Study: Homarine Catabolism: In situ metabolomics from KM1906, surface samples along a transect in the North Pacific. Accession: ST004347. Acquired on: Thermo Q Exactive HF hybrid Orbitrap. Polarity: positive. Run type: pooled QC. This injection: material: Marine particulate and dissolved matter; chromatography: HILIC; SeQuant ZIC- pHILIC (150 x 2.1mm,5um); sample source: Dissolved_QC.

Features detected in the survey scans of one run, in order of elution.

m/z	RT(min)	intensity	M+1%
143.107	14.55	1.7e4	-
292.014	14.56	9.4e4	-
486.859	14.56	3.6e4	-
481.904	14.56	3.3e4	-
465.926	14.56	2.9e4	-
250.018	14.56	2.7e4	-
329.280	14.56	2.1e4	-
604.911	14.56	1.9e4	-
595.001	14.56	1.8e4	-
344.076	14.56	1.7e4	-
207.018	14.56	1.7e4	-
120.957	14.56	1.7e4	-
717.909	14.58	4.8e4	-
716.848	14.58	2.5e4	-
601.853	14.58	2.3e4	-
721.802	14.58	1.8e4	-
200.201	14.58	1.7e4	-
372.927	14.59	7.6e4	-
487.921	14.59	6.2e4	-
722.864	14.59	3.9e4	-
333.969	14.59	2.4e4	-
179.010	14.61	4.3e4	-
412.891	14.61	3.1e4	-
727.820	14.61	2.2e4	-
259.929	14.61	2.1e4	-
166.015	14.63	7.0e4	-
285.964	14.63	6.9e4	-
240.906	14.63	6.8e4	-
278.862	14.63	5.5e4	-
292.942	14.63	5.0e4	-
492.876	14.63	4.7e4	-
338.924	14.63	3.5e4	-
497.832	14.63	3.0e4	-
202.997	14.63	2.5e4	-
212.165	14.63	1.8e4	-
330.954	14.63	1.8e4	-
377.882	14.64	6.7e4	-
244.024	14.64	3.2e4	-
417.847	14.64	2.8e4	-
455.860	14.64	2.2e4	-
322.946	14.64	1.9e4	-
276.965	14.64	1.7e4	-
335.910	14.64	1.7e4	-
218.975	14.66	5.2e4	-
297.898	14.66	4.5e4	-
502.787	14.66	3.3e4	-
319.880	14.66	2.7e4	-
236.985	14.66	1.9e4	-
401.870	14.66	1.7e4	-
303.915	14.66	1.7e4	-
260.001	14.67	7.1e4	-
404.819	14.67	3.5e4	-
360.906	14.67	1.8e4	-
186.197	14.67	1.7e4	-
239.923	14.69	6.4e4	-
240.957	14.69	6.0e4	-
306.852	14.69	4.1e4	-
498.855	14.69	4.0e4	-
520.356	14.69	3.4e4	-
223.945	14.69	2.6e4	-
199.930	14.69	2.6e4	-
354.051	14.69	2.4e4	-
341.862	14.69	2.4e4	-
618.805	14.69	2.2e4	-
97.051	14.69	1.7e4	-
354.027	14.69	1.7e4	-
204.913	14.70	9.5e4	-
224.979	14.70	4.4e4	-
276.976	14.70	2.4e4	-
520.837	14.70	2.1e4	-
205.947	14.70	1.8e4	-
180.895	14.72	4.3e4	-
420.878	14.72	4.1e4	-
342.900	14.72	2.8e4	-
166.916	14.72	2.8e4	-
442.860	14.72	2.4e4	-
454.861	14.72	1.8e4	-
238.889	14.74	2.5e4	-
152.128	14.74	1.8e4	-
449.905	14.74	1.7e4	-
234.077	14.75	9.0e4	-
270.885	14.75	3.2e4	-
338.886	14.75	2.2e4	-
360.868	14.75	2.0e4	-
421.875	14.75	1.7e4	-
220.887	14.75	1.7e4	-
82.053	14.77	1.7e4	-
89.108	14.79	6.3e4	-
240.919	14.79	4.4e4	-
60.058	14.79	3.5e4	-
382.130	14.79	2.1e4	-
140.021	14.82	2.1e4	-
228.105	14.82	2.1e4	-
138.066	14.82	2.0e4	-
180.045	14.83	6.3e4	-
294.952	14.83	6.0e4	-
315.921	14.83	1.8e4	-
239.128	14.85	1.9e4	-
181.123	14.85	1.8e4	-
128.082	14.85	1.8e4	-
